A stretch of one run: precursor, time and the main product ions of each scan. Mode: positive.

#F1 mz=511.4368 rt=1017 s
       m/z  intensity
  194.0069        373
  283.1312        591
  327.1719        584
  379.1063        351
  395.1190        330
  423.0860        412
  449.0779        310
  467.2380       1000
  468.1303        259
  495.3730        301

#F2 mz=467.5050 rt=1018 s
       m/z  intensity
  239.0953        558
  240.0772        386
  283.1313        811
  299.2037        287
  340.1038        332
  355.0425        387
  420.2382        297
  423.1857       1000
  424.1454        535
  425.2282        386

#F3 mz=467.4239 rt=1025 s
       m/z  intensity
  239.0823        692
  240.0745        356
  283.0741        652
  335.2628        369
  379.2322        587
  410.2209        633
  421.3006        519
  423.1042        899
  449.2243        458
  451.2957       1000

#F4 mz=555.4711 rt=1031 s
       m/z  intensity
  405.0477        473
  449.1669        138
  466.9677        224
  467.2773        184
  510.1164        179
  511.1755       1000
  512.2924        155
  536.3300        187
  537.2308        202
  538.5096        177

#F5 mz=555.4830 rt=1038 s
       m/z  intensity
  234.1156        327
  305.1118        201
  327.2047        175
  468.1467        178
  511.2036       1000
  512.2582        321
  513.1346        270
  520.3346        210
  535.7113        224
  538.3996        185

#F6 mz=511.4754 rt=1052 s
       m/z  intensity
  283.1344        517
  311.2804        203
  361.1076        266
  362.1145        184
  405.1375        171
  418.2405        140
  449.1162        150
  467.2425       1000
  492.6784        139
  493.3111        230

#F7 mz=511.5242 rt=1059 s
       m/z  intensity
  205.0533        125
  267.2407        128
  283.1968        197
  361.0902        132
  447.7097        114
  449.2006        343
  467.2052       1000
  493.2015        364
  494.3275        146
  495.4910        121

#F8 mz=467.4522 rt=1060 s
       m/z  intensity
  185.0132        216
  198.9235        231
  283.2431        183
  317.1690        170
  355.0557        382
  421.2526        254
  423.2046       1000
  424.1920        215
  432.7808        171
  465.1935        189

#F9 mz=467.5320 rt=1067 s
       m/z  intensity
  300.1902        654
  328.1064        465
  337.1214       1000
  339.1544        507
  355.0366        325
  391.1516        408
  401.3138        329
  419.2311        400
  423.1848        661
  445.2977        770

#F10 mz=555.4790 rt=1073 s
       m/z  intensity
  261.2406        246
  337.1801        196
  361.1913        218
  449.1895        575
  493.2832        630
  494.4603        321
  511.1462       1000
  525.0549        202
  531.2305        195
  539.1786        525

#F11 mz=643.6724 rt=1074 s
       m/z  intensity
  335.2169        668
  336.1299        111
  337.2435       1000
  338.1865        162
  513.2748        156
  555.2610        123
  597.4228        118
  599.2419        217
  600.2092        114
  615.4175        116

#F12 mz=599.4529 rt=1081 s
       m/z  intensity
  263.2017        346
  329.1516        246
  424.1157        205
  467.2136        320
  489.6780        218
  511.3803        584
  537.2454        718
  552.8712        291
  555.1597       1000
  556.2102        230

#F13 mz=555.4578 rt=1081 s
       m/z  intensity
  335.1308        132
  424.2211         98
  449.2045        188
  467.1955        179
  483.2646        334
  484.2448        141
  511.2226       1000
  512.1792        129
  536.3218        142
  553.2258        131

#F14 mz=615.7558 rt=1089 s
       m/z  intensity
  337.3268        110
  505.3681        113
  517.3632        121
  523.4783        242
  524.3981        139
  541.4454        251
  545.3932        125
  597.4285       1000
  597.5951        109
  598.4047        359

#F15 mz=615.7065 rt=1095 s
       m/z  intensity
  337.3106        183
  339.2293         89
  503.3583         93
  505.4077        203
  517.3730        129
  523.4368        216
  524.4508         81
  541.4731        167
  597.4431       1000
  598.3742        350

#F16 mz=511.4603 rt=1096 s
       m/z  intensity
  327.1489        280
  379.1188        242
  418.1311        305
  420.2208        173
  422.8658        225
  425.2210        194
  467.1831       1000
  473.3348        219
  491.4250        215
  509.2667        206

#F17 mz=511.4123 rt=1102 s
       m/z  intensity
  372.3576        265
  379.1458        377
  449.2584        264
  450.1472        311
  467.2119       1000
  468.1921        253
  475.1169        364
  480.7245        407
  483.2120        259
  509.2585        284

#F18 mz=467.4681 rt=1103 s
       m/z  intensity
  257.1156        438
  267.0531        468
  335.1171        493
  337.1148        656
  379.2691        738
  384.0541        625
  405.1205        975
  423.2395       1000
  446.1160        611
  450.0713        511

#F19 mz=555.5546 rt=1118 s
       m/z  intensity
  361.7394        250
  423.2216        167
  424.0237        170
  467.1391        255
  476.9915        181
  483.2748        363
  491.1870        164
  511.2404       1000
  513.1011        246
  539.4064        191

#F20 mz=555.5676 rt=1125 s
       m/z  intensity
  448.3968        442
  449.1954        330
  455.1685        557
  456.1468        354
  467.1819        508
  491.1702        479
  493.1823        397
  494.1052        397
  511.1799       1000
  537.2090        424

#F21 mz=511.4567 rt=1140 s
       m/z  intensity
  402.8031        189
  436.4926        176
  437.2132        195
  467.1951       1000
  470.0567        199
  485.4219        244
  487.0211        258
  492.0676        203
  493.0864        315
  494.1762        220

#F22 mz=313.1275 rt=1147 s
       m/z  intensity
  109.0708        895
  123.1474        489
  133.0293        616
  235.9922        667
  237.2363        757
  238.2974        563
  257.0983        962
  257.3154        479
  289.0771       1000
  293.2903        967

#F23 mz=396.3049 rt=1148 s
       m/z  intensity
  251.1043        246
  253.1640        396
  269.1602        214
  271.1781        335
  293.1413        211
  311.2103        290
  337.1863        394
  363.2774       1000
  377.2808        376
  378.2796        319

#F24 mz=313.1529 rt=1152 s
       m/z  intensity
  133.0041       1000
  137.0411        535
  214.0767        512
  221.1228        414
  257.1422        481
  268.9908        483
  272.1800        392
  295.0312        521
  295.8657        458
  301.7746        379

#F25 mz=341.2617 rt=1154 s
       m/z  intensity
  107.1117        318
  109.0953       1000
  138.9598        306
  152.1355        330
  181.0397        440
  265.1407        880
  285.1481        785
  304.2617        399
  313.9594        326
  323.8315        369

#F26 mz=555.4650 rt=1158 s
       m/z  intensity
  305.0228        601
  397.4904        545
  464.3031        568
  467.2407        504
  491.1792        475
  507.0717       1000
  511.2332        788
  512.1207        562
  524.5841        507
  535.2408        680

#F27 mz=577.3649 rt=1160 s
       m/z  intensity
  177.0655        592
  215.0583        740
  239.0821       1000
  283.0999        487
  383.0960        485
  471.2024        661
  489.0468        371
  533.2701        470
  559.0490        462
  574.6861        458

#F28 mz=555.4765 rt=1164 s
       m/z  intensity
  423.1765        428
  449.1703        421
  467.3317        814
  468.7522        365
  508.5278       1000
  509.1658        402
  509.7320        440
  511.2672        588
  514.7192        526
  517.3990        381

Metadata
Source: Fungi
Mass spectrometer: amaZon X
Preparation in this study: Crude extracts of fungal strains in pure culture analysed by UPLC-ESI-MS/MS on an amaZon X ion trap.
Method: UPLC-ESI-MS/MS, amaZon X
Material: crude extract of pure fungal culture
Setting: root endosphere isolate
Study: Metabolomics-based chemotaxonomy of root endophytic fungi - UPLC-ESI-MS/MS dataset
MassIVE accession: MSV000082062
